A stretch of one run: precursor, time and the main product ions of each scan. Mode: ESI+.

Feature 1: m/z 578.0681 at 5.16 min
+, up to 5%: [188.0953,178.1083,117.0864]
++, 5 to 20%: [221.1298,166.0829,155.0932,146.0879,144.0712,134.0841,131.0648,87.0408,80.0517,73.0260]
+++, 20 to 50%: [177.1052,124.0757,102.0635]
++++, over 50%: [133.0806,89.0564]

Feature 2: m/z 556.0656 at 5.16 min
+, up to 5%: [175.0916,166.0835,115.0706]
++, 5 to 20%: [221.1293,155.0923,146.0883,144.0711,134.0835,131.0652,90.0597,87.0407,80.0516]
+++, 20 to 50%: [177.1052,124.0757,102.0635,73.0260]
++++, over 50%: [133.0804,89.0563]

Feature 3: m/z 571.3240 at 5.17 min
++, 5 to 20%: [569.2924,481.2438,437.2193,393.1942,221.1290,166.0836,155.0926,146.0877,144.0708,134.0839,87.0410,80.0519,73.0258]
+++, 20 to 50%: [177.1049,124.0756,102.0637]
++++, over 50%: [133.0806,89.0563]

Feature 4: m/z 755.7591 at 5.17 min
++, 5 to 20%: [221.1285,188.0949,175.0890,166.0831,155.0927,146.0883,144.0706,134.0842,131.0644,113.0553,87.0409,80.0513,73.0263]
+++, 20 to 50%: [124.0757,102.0635]
++++, over 50%: [177.1051,133.0803,89.0565]

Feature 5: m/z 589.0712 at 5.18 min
+, up to 5%: [117.0838,90.0580]
++, 5 to 20%: [466.2051,221.1249,166.0797,155.0896,146.0847,144.0682,134.0810,131.0619,87.0392,80.0499]
+++, 20 to 50%: [177.1013,124.0731,102.0614,73.0245]
++++, over 50%: [133.0778,89.0546]

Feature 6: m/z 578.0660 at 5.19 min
+, up to 5%: [168.0966,166.0804,117.0838,111.0661]
++, 5 to 20%: [221.1244,155.0893,146.0846,144.0682,134.0812,131.0621,87.0390,80.0501]
+++, 20 to 50%: [177.1014,124.0731,102.0616,73.0245]
++++, over 50%: [133.0779,89.0545]

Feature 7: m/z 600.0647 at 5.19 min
+, up to 5%: [188.0918,175.0852,117.0837]
++, 5 to 20%: [221.1251,166.0796,155.0897,146.0848,144.0679,134.0810,131.0618,87.0390,80.0498,73.0244]
+++, 20 to 50%: [177.1012,124.0731,102.0615]
++++, over 50%: [133.0778,89.0545]

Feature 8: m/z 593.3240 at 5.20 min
++, 5 to 20%: [569.2794,481.2344,466.2050,437.2098,221.1251,168.0963,166.0799,155.0894,146.0846,144.0679,87.0390,80.0499,73.0243]
+++, 20 to 50%: [177.1014,124.0730,102.0614]
++++, over 50%: [133.0779,89.0546]

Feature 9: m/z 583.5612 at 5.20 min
++, 5 to 20%: [525.2545,481.2329,221.1245,188.0922,166.0800,155.0897,146.0847,144.0675,134.0806,131.0619,87.0390,80.0498,73.0244]
+++, 20 to 50%: [177.1010,124.0728,102.0613]
++++, over 50%: [133.0778,89.0544]

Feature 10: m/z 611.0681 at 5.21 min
+, up to 5%: [178.1004,168.0924,117.0813]
++, 5 to 20%: [221.1195,166.0752,155.0857,146.0815,144.0650,134.0778,131.0591,87.0370,80.0481,73.0228]
+++, 20 to 50%: [177.0972,124.0702,102.0590]
++++, over 50%: [133.0747,89.0525]

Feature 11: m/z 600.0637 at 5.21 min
+, up to 5%: [175.0813,166.0755,117.0808,111.0632]
++, 5 to 20%: [221.1195,155.0854,146.0817,144.0647,134.0784,131.0591,87.0371,80.0480]
+++, 20 to 50%: [177.0972,124.0700,102.0591,73.0225]
++++, over 50%: [133.0746,89.0525]

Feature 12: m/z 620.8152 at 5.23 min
+, up to 5%: [175.0814,168.0922]
++, 5 to 20%: [221.1196,166.0755,155.0857,146.0812,144.0648,134.0779,131.0591,117.0810,87.0369,80.0481,73.0226]
+++, 20 to 50%: [177.0971,124.0700,102.0591]
++++, over 50%: [133.0746,89.0524]

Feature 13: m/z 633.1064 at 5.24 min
+, up to 5%: [175.0889,168.0997]
++, 5 to 20%: [221.1286,166.0827,155.0925,146.0875,144.0709,134.0837,131.0645,117.0859,87.0407,80.0516,73.0258]
+++, 20 to 50%: [177.1047,124.0754,102.0634]
++++, over 50%: [133.0803,89.0562]

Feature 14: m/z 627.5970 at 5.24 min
++, 5 to 20%: [437.2177,221.1291,188.0951,168.0994,166.0828,155.0925,146.0876,144.0710,134.0840,131.0640,87.0408,80.0515,73.0257]
+++, 20 to 50%: [177.1045,124.0755,102.0632]
++++, over 50%: [133.0802,89.0562]

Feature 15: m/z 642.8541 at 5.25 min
+, up to 5%: [175.0889,168.0997,166.0829]
++, 5 to 20%: [221.1290,155.0923,146.0876,144.0708,134.0834,131.0646,117.0860,87.0406,80.0513,73.0257]
+++, 20 to 50%: [177.1048,124.0754,102.0635]
++++, over 50%: [133.0803,89.0562]

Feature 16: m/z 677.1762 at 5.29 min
+, up to 5%: [175.1001,168.1105,166.0937]
++, 5 to 20%: [221.1436,155.1025,146.0970,144.0803,134.0927,131.0732,117.0937,87.0465,80.0567,73.0305]
+++, 20 to 50%: [177.1162,124.0835,102.0700]
++++, over 50%: [133.0890,89.0620]

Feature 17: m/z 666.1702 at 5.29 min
+, up to 5%: [168.1106,166.0936,144.0801]
++, 5 to 20%: [221.1432,175.1001,155.1028,146.0968,134.0922,131.0732,117.0937,87.0463,80.0569,73.0305]
+++, 20 to 50%: [177.1162,124.0835,102.0700]
++++, over 50%: [133.0888,89.0620]

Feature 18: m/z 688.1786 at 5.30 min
+, up to 5%: [166.0937]
++, 5 to 20%: [221.1435,175.1003,168.1106,155.1027,146.0972,144.0802,134.0923,131.0733,117.0938,87.0464,80.0568,73.0307]
+++, 20 to 50%: [177.1162,124.0835,102.0701]
++++, over 50%: [133.0890,89.0620]

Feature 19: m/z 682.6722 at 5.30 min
++, 5 to 20%: [221.1430,175.1005,168.1106,166.0940,155.1026,146.0969,144.0804,134.0924,131.0730,117.0939,87.0464,80.0568,73.0304]
+++, 20 to 50%: [177.1161,124.0835,102.0700]
++++, over 50%: [133.0888,89.0619]

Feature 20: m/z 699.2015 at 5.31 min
+, up to 5%: [144.0825,113.0639]
++, 5 to 20%: [221.1467,175.1028,168.1133,155.1050,146.0995,134.0946,131.0751,117.0956,87.0478,80.0580,73.0317]
+++, 20 to 50%: [177.1189,124.0854,102.0715]
++++, over 50%: [133.0911,89.0634]

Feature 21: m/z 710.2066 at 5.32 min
+, up to 5%: [144.0824,113.0642]
++, 5 to 20%: [221.1470,175.1032,168.1133,155.1049,146.0993,134.0946,131.0750,117.0955,87.0477,80.0580,73.0317]
+++, 20 to 50%: [177.1190,124.0854,102.0716]
++++, over 50%: [133.0910,89.0634]

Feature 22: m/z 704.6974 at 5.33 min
++, 5 to 20%: [221.1467,175.1027,168.1133,166.0966,155.1049,146.0992,144.0823,134.0949,131.0753,117.0954,87.0477,80.0580,73.0318]
+++, 20 to 50%: [177.1189,124.0853,102.0716]
++++, over 50%: [133.0910,89.0633]

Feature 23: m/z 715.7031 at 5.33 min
+, up to 5%: [175.1023]
++, 5 to 20%: [221.1468,168.1134,166.0962,155.1050,146.0993,144.0824,134.0946,131.0753,117.0954,87.0477,80.0580,73.0316]
+++, 20 to 50%: [177.1191,124.0854,102.0716]
++++, over 50%: [133.0910,89.0634]

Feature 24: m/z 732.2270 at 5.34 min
+, up to 5%: [178.1234,113.0648]
++, 5 to 20%: [221.1482,175.1039,168.1144,155.1059,146.1002,134.0953,131.0759,117.0963,87.0482,80.0585,73.0321]
+++, 20 to 50%: [177.1201,124.0862,102.0723]
++++, over 50%: [133.0918,89.0639]

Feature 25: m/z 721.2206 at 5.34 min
+, up to 5%: [199.1339,113.0647]
++, 5 to 20%: [221.1482,175.1044,168.1143,155.1058,146.1002,134.0953,131.0759,117.0963,87.0482,80.0583,73.0322]
+++, 20 to 50%: [177.1201,124.0863,102.0722]
++++, over 50%: [133.0919,89.0639]

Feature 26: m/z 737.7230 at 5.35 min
+, up to 5%: [134.0950]
++, 5 to 20%: [221.1482,168.1143,166.0975,155.1061,146.1002,144.0832,131.0758,117.0960,113.0649,87.0482,80.0584,73.0321]
+++, 20 to 50%: [177.1201,124.0862,102.0722]
++++, over 50%: [133.0918,89.0639]

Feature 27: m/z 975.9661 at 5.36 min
+, up to 5%: [178.1238]
++, 5 to 20%: [265.1766,221.1486,199.1340,175.1043,168.1145,155.1059,146.1001,134.0951,131.0759,117.0966,113.0643,102.0723,87.0483]
+++, 20 to 50%: [124.0863,89.0640]
++++, over 50%: [177.1201,133.0917]

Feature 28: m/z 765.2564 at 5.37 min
+, up to 5%: [199.1363,113.0662]
++, 5 to 20%: [221.1508,175.1062,168.1164,155.1075,134.0968,131.0774,117.0975,87.0492,80.0593,73.0329]
+++, 20 to 50%: [177.1221,146.1019,124.0876,102.0734]
++++, over 50%: [133.0933,89.0649]

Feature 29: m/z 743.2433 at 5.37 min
+, up to 5%: [178.1254,113.0660]
++, 5 to 20%: [221.1508,175.1061,168.1169,155.1075,146.1020,134.0970,131.0778,117.0979,87.0491,80.0594,73.0331]
+++, 20 to 50%: [177.1220,124.0877,102.0735]
++++, over 50%: [133.0933,89.0649]

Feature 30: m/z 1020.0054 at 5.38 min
+, up to 5%: [80.0595]
++, 5 to 20%: [265.1791,221.1505,199.1367,175.1063,168.1163,155.1079,146.1019,134.0966,131.0774,117.0975,113.0661,102.0734,87.0492]
+++, 20 to 50%: [124.0876,89.0649]
++++, over 50%: [177.1221,133.0933]

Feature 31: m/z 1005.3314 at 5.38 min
+, up to 5%: [159.1105,113.0657]
++, 5 to 20%: [265.1791,221.1506,199.1362,175.1062,168.1159,155.1078,146.1016,134.0970,131.0774,117.0973,102.0733,87.0491]
+++, 20 to 50%: [124.0874,89.0649]
++++, over 50%: [177.1221,133.0934]

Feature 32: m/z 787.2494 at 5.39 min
+, up to 5%: [199.1308,113.0628]
++, 5 to 20%: [221.1445,175.1008,168.1118,155.1033,134.0932,131.0738,117.0942,87.0468,80.0570,73.0308]
+++, 20 to 50%: [177.1169,146.0978,124.0841,102.0705]
++++, over 50%: [133.0895,89.0624]

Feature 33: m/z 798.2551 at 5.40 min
+, up to 5%: [113.0627]
++, 5 to 20%: [221.1445,199.1308,175.1010,168.1116,155.1032,134.0929,131.0737,117.0943,87.0468,80.0570,73.0309]
+++, 20 to 50%: [177.1170,146.0977,124.0841,102.0705]
++++, over 50%: [133.0896,89.0624]

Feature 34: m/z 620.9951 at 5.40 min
+, up to 5%: [175.1009,168.1115,113.0629,111.0760]
++, 5 to 20%: [221.1447,155.1032,146.0977,134.0926,131.0735,117.0938,87.0468,80.0570]
+++, 20 to 50%: [177.1169,124.0839,102.0704,73.0307]
++++, over 50%: [133.0895,89.0623]

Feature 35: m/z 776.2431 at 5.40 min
+, up to 5%: [178.1204,113.0628]
++, 5 to 20%: [221.1443,175.1015,168.1114,155.1033,134.0932,131.0734,117.0940,87.0467,80.0571,73.0308]
+++, 20 to 50%: [177.1169,146.0977,124.0839,102.0704]
++++, over 50%: [133.0896,89.0624]

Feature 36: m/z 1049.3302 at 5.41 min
+, up to 5%: [265.1708,159.1056]
++, 5 to 20%: [221.1443,199.1307,175.1012,168.1116,155.1036,146.0979,134.0930,131.0739,117.0944,113.0632,102.0707,87.0467]
+++, 20 to 50%: [124.0840,89.0624]
++++, over 50%: [177.1171,133.0897]

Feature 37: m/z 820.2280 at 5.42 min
+, up to 5%: [199.1205,113.0569]
++, 5 to 20%: [221.1330,175.0919,168.1030,155.0954,134.0864,131.0673,117.0884,87.0423,80.0531,73.0272]
+++, 20 to 50%: [177.1080,146.0903,124.0778,102.0653]
++++, over 50%: [133.0828,89.0580]

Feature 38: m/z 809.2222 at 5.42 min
+, up to 5%: [113.0572]
++, 5 to 20%: [221.1336,199.1207,175.0921,168.1027,155.0954,134.0862,131.0671,117.0883,87.0422,80.0529,73.0271]
+++, 20 to 50%: [177.1080,146.0903,124.0778,102.0652]
++++, over 50%: [133.0827,89.0579]

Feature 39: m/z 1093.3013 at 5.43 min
++, 5 to 20%: [265.1581,221.1331,219.1177,199.1206,175.0925,168.1028,155.0953,146.0904,134.0861,131.0670,117.0885,113.0568,102.0651,87.0423]
+++, 20 to 50%: [124.0778,89.0578]
++++, over 50%: [177.1080,133.0828]

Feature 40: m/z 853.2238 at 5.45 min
+, up to 5%: [113.0540]
++, 5 to 20%: [221.1270,199.1153,175.0871,168.0983,155.0911,134.0822,131.0636,117.0851,87.0398,80.0506,73.0251]
+++, 20 to 50%: [177.1030,146.0863,124.0744,102.0625]
++++, over 50%: [133.0791,89.0554]

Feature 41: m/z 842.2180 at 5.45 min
+, up to 5%: [113.0538]
++, 5 to 20%: [221.1272,199.1148,175.0871,168.0982,155.0910,134.0824,131.0635,117.0852,87.0398,80.0507,73.0251]
+++, 20 to 50%: [177.1030,146.0863,124.0743,102.0624]
++++, over 50%: [133.0790,89.0554]

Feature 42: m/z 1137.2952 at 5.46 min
++, 5 to 20%: [265.1506,221.1270,199.1150,175.0871,168.0979,159.0937,155.0910,146.0862,134.0822,131.0633,124.0743,117.0848,113.0540,102.0623,87.0399]
+++, 20 to 50%: [89.0554]
++++, over 50%: [177.1029,133.0791]

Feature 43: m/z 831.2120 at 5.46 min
+, up to 5%: [113.0538]
++, 5 to 20%: [221.1273,199.1156,175.0869,168.0980,155.0908,134.0816,131.0629,117.0851,87.0398,80.0508,73.0251]
+++, 20 to 50%: [177.1030,146.0862,124.0741,102.0624]
++++, over 50%: [133.0791,89.0553]

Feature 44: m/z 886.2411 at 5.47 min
++, 5 to 20%: [221.1269,199.1149,175.0872,168.0983,155.0912,134.0825,131.0634,117.0851,113.0539,87.0398,80.0508,73.0251]
+++, 20 to 50%: [146.0862,124.0742,102.0624]
++++, over 50%: [177.1030,133.0790,89.0553]

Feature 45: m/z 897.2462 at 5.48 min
++, 5 to 20%: [221.1269,199.1152,175.0871,168.0982,155.0909,134.0824,131.0632,117.0850,113.0539,87.0399,80.0506,73.0251]
+++, 20 to 50%: [177.1029,146.0862,124.0743,102.0624,89.0554]
++++, over 50%: [133.0790]

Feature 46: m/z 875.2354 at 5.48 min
++, 5 to 20%: [221.1270,199.1149,175.0867,168.0978,155.0910,134.0825,131.0633,117.0846,113.0537,87.0398,80.0507,73.0253]
+++, 20 to 50%: [177.1030,146.0861,124.0742,102.0622]
++++, over 50%: [133.0789,89.0553]

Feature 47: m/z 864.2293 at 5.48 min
+, up to 5%: [113.0535]
++, 5 to 20%: [221.1264,199.1154,175.0867,168.0978,155.0909,134.0821,131.0635,117.0849,87.0400,80.0507,73.0254]
+++, 20 to 50%: [146.0863,124.0742,102.0622]
++++, over 50%: [177.1029,133.0789,89.0553]

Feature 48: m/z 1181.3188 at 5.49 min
++, 5 to 20%: [265.1507,221.1266,199.1151,175.0873,168.0984,166.0813,155.0908,146.0860,134.0828,131.0636,124.0744,117.0849,113.0539,102.0625,87.0396]
+++, 20 to 50%: [89.0553]
++++, over 50%: [177.1031,133.0789]

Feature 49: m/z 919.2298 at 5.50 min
++, 5 to 20%: [221.1201,199.1082,175.0818,168.0927,155.0860,134.0780,131.0592,117.0814,113.0502,87.0371,80.0482,73.0227]
+++, 20 to 50%: [146.0816,124.0704,102.0591]
++++, over 50%: [177.0974,133.0748,89.0526]

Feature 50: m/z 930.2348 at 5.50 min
++, 5 to 20%: [221.1198,199.1088,175.0817,168.0928,155.0860,134.0782,131.0594,117.0812,113.0503,87.0371,80.0482,73.0229]
+++, 20 to 50%: [146.0815,124.0703,102.0592,89.0525]
++++, over 50%: [177.0974,133.0748]

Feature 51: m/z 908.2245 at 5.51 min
++, 5 to 20%: [221.1195,199.1087,175.0814,168.0929,155.0860,134.0782,131.0592,117.0810,113.0501,87.0372,80.0481,73.0227]
+++, 20 to 50%: [146.0817,124.0704,102.0591]
++++, over 50%: [177.0973,133.0748,89.0526]

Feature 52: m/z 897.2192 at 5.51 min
++, 5 to 20%: [221.1202,199.1087,175.0817,168.0929,155.0861,144.0647,134.0781,131.0591,117.0814,87.0369,80.0481,73.0229]
+++, 20 to 50%: [177.0975,146.0815,124.0704,102.0592,89.0525]
++++, over 50%: [133.0747]

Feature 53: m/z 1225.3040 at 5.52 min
++, 5 to 20%: [265.1431,221.1201,175.0820,168.0926,166.0755,159.0882,155.0861,146.0814,134.0781,131.0591,124.0704,117.0812,113.0505,102.0595,87.0371]
+++, 20 to 50%: [89.0525]
++++, over 50%: [177.0974,133.0749]

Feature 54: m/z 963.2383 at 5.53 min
++, 5 to 20%: [221.1165,199.1056,175.0791,168.0905,166.0738,155.0837,144.0629,134.0764,131.0573,117.0799,87.0360,80.0472]
+++, 20 to 50%: [146.0795,124.0685,102.0578]
++++, over 50%: [177.0948,133.0729,89.0513]

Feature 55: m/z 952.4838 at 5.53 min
++, 5 to 20%: [221.1166,175.0789,168.0903,166.0739,155.0841,144.0628,134.0763,131.0574,117.0799,87.0359,80.0470,73.0214]
+++, 20 to 50%: [146.0796,124.0687,102.0578]
++++, over 50%: [177.0948,133.0730,89.0512]

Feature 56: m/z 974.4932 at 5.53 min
++, 5 to 20%: [221.1166,199.1056,175.0791,168.0905,166.0738,155.0838,144.0629,134.0760,131.0573,117.0796,113.0486,102.0577,87.0360]
+++, 20 to 50%: [146.0795,124.0686,89.0513]
++++, over 50%: [177.0949,133.0730]

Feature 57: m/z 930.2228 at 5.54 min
++, 5 to 20%: [221.1161,199.1060,175.0799,168.0908,166.0738,155.0843,144.0623,131.0578,117.0792,87.0360,80.0472,73.0216]
+++, 20 to 50%: [146.0793,124.0685,102.0575]
++++, over 50%: [177.0949,133.0727,89.0511]

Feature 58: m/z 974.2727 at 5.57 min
++, 5 to 20%: [221.1226,199.1115,188.0908,175.0838,168.0952,166.0786,155.0881,146.0841,144.0673,134.0793,131.0610,117.0829,87.0385]
+++, 20 to 50%: [124.0721,102.0607]
++++, over 50%: [177.0999,133.0767,89.0539]

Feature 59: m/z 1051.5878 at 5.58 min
++, 5 to 20%: [221.1298,210.1082,188.0957,175.0896,168.1000,166.0835,146.0877,144.0713,134.0835,131.0652,124.0758,117.0862,113.0554,102.0638,87.0409]
++++, over 50%: [177.1050,133.0808,89.0565]

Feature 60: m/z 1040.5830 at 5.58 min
++, 5 to 20%: [221.1308,210.1083,188.0956,175.0886,168.1010,166.0838,155.0932,146.0879,144.0715,134.0843,131.0651,117.0864,102.0631,87.0410]
+++, 20 to 50%: [124.0759,89.0565]
++++, over 50%: [177.1052,133.0807]

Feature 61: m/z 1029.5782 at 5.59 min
++, 5 to 20%: [221.1294,210.1082,199.1176,188.0955,175.0891,168.1002,166.0836,146.0880,144.0718,131.0653,124.0761,117.0864,113.0556,102.0633,87.0408]
++++, over 50%: [177.1054,133.0806,89.0564]

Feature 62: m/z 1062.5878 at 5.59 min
++, 5 to 20%: [232.1205,221.1293,210.1085,188.0960,175.0899,168.0995,166.0833,146.0883,144.0708,134.0836,131.0654,124.0761,117.0864,102.0635,87.0408]
+++, 20 to 50%: [89.0564]
++++, over 50%: [177.1051,133.0809]

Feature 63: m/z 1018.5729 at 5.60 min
++, 5 to 20%: [265.1518,232.1199,221.1293,210.1078,188.0954,175.0894,168.1006,166.0834,146.0881,131.0643,117.0869,102.0645,87.0411]
+++, 20 to 50%: [144.0716,124.0760,89.0564]
++++, over 50%: [177.1055,133.0806]

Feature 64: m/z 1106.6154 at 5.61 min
++, 5 to 20%: [221.1329,210.1102,188.0986,175.0914,155.0945,146.0893,144.0727,131.0670,124.0774,117.0883,113.0567,102.0643,87.0414]
+++, 20 to 50%: [1106.6049,177.1069,166.0853]
++++, over 50%: [133.0823,89.0575]

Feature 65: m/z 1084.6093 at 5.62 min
++, 5 to 20%: [254.1345,232.1216,221.1325,210.1099,155.0943,146.0881,134.0860,131.0659,124.0765,117.0881,87.0417]
+++, 20 to 50%: [1084.5962,188.0978,177.1073,166.0852,144.0728,89.0572]
++++, over 50%: [133.0825]

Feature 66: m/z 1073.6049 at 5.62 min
++, 5 to 20%: [232.1217,221.1324,201.1074,175.0906,155.0949,146.0895,131.0663,124.0771,117.0881,113.0567,102.0651,87.0413]
+++, 20 to 50%: [188.0980,166.0837,144.0731,89.0574]
++++, over 50%: [177.1070,133.0823]

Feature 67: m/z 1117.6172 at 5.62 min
++, 5 to 20%: [254.1356,232.1217,221.1323,210.1085,190.1154,175.0893,144.0726,124.0769,117.0891,102.0648,90.0601,87.0415]
+++, 20 to 50%: [1117.6117,188.0972,166.0856]
++++, over 50%: [177.1076,133.0825,89.0575]

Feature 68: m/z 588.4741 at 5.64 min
++, 5 to 20%: [299.1285,221.1312,188.0966,168.1011,166.0843,155.0934,144.0717,134.0849,131.0647,87.0410]
+++, 20 to 50%: [177.1057,146.0888,124.0762,102.0642,80.0519,73.0263]
++++, over 50%: [133.0813,89.0567]

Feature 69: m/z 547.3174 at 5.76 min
++, 5 to 20%: [195.0955,181.1025,181.0805,166.0839,146.0912,134.0927,123.0409,101.0573]
+++, 20 to 50%: [545.3373,303.1664,257.1577,177.1083,124.0782,102.0668,73.0273]
++++, over 50%: [180.0988,133.0830,89.0579]

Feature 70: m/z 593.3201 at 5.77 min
+, up to 5%: [166.0843,146.0897,87.0422,80.0527,73.0268]
++, 5 to 20%: [468.2383,344.1629,343.1575,304.1657,181.1013,177.1081,133.0828,124.0754,102.0649,89.0583]
+++, 20 to 50%: [303.1630]
++++, over 50%: [180.0974]

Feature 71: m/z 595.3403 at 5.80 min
+, up to 5%: [177.1089]
++, 5 to 20%: [470.2581,304.1694,181.1020,133.0839,124.0759,89.0587]
+++, 20 to 50%: [303.1657]
++++, over 50%: [180.0990]

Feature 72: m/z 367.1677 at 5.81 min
++, 5 to 20%: [367.1641,365.1896,365.1546,237.1129,209.0727,191.0641,157.1012,146.0234,133.0995,131.0151,123.0800,119.0824,107.0845,93.0679]
+++, 20 to 50%: [324.1913,310.1782,264.1749]
++++, over 50%: [132.0084]

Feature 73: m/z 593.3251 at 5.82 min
+, up to 5%: [470.2596,344.1669]
++, 5 to 20%: [468.2432,343.1608,304.1696,181.1029,133.0838,124.0753,89.0586]
+++, 20 to 50%: [303.1659]
++++, over 50%: [180.0994]

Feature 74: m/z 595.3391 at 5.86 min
+, up to 5%: [305.1801,304.1693,133.0833,124.0755,89.0585]
++, 5 to 20%: [181.1024]
+++, 20 to 50%: [303.1659]
++++, over 50%: [180.0990]

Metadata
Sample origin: Homo sapiens
Acquired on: maXis
Study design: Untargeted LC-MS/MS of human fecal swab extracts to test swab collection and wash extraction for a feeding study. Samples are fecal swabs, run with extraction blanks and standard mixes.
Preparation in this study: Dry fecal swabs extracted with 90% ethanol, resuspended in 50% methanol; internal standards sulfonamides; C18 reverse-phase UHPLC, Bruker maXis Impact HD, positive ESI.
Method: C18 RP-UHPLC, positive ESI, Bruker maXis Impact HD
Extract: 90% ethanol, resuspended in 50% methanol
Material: feces (swab extract)
Study: feeding study
MassIVE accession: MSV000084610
